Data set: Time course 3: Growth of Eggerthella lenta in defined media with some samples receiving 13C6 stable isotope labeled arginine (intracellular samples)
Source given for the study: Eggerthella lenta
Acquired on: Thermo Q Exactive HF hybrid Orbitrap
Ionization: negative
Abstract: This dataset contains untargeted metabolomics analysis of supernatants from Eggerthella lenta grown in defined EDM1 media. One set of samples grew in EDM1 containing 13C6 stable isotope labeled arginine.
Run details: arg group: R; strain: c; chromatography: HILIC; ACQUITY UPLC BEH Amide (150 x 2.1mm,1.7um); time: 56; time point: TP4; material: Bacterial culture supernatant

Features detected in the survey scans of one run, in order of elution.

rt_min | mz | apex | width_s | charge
2.54 | 270.0834 | 2.2e4 | 6 | -
2.54 | 223.9002 | 1.4e4 | 98 | -
2.54 | 142.9443 | 1.3e4 | 16 | -
2.54 | 311.1691 | 1.1e4 | 24 | -
2.54 | 187.8130 | 1.0e4 | 29 | -
2.55 | 219.8456 | 7.2e4 | 31 | -
2.55 | 259.8164 | 6.2e4 | 33 | -
2.55 | 143.8652 | 5.8e4 | 38 | -
2.55 | 263.8897 | 3.6e4 | 29 | -
2.55 | 221.9030 | 3.2e4 | 111 | -
2.55 | 103.0401 | 2.2e4 | 34 | -
2.55 | 243.0641 | 2.2e4 | 5 | -
2.55 | 321.8724 | 1.7e4 | 10 | -
2.55 | 486.7670 | 1.7e4 | 12 | -
2.55 | 270.9429 | 1.6e4 | 25 | -
2.55 | 169.8342 | 1.5e4 | 20 | -
2.55 | 253.8270 | 1.4e4 | 12 | -
2.55 | 215.0744 | 1.3e4 | 35 | -
2.55 | 335.8358 | 1.0e4 | 10 | -
2.57 | 202.1089 | 2.1e4 | 5 | -
2.57 | 212.0860 | 1.5e4 | 10 | -
2.57 | 214.9357 | 1.0e4 | 7 | -
2.58 | 167.8368 | 1.0e4 | 38 | -
2.58 | 241.9138 | 1.0e4 | 22 | -
2.59 | 388.8418 | 2.1e4 | 32 | -
2.59 | 238.8584 | 1.2e4 | 18 | -
2.61 | 133.0120 | 5.1e4 | 3 | -
2.61 | 134.0141 | 2.6e4 | 8 | -
2.61 | 102.9326 | 1.0e4 | 43 | -
2.61 | 196.0650 | 9.7e3 | 6 | -
2.62 | 105.0172 | 8.6e4 | 4 | -
2.62 | 190.8824 | 2.2e4 | 4 | -
2.63 | 260.9164 | 1.1e4 | 14 | -
2.64 | 230.9600 | 2.0e4 | 6 | -
2.64 | 87.0452 | 1.5e4 | 7 | -
2.64 | 190.9382 | 1.5e4 | 11 | -
2.64 | 212.0871 | 1.5e4 | 5 | -
2.64 | 192.9001 | 1.1e4 | 39 | -
2.64 | 235.9320 | 1.0e4 | 13 | -
2.64 | 115.9227 | 1.0e4 | 7 | -
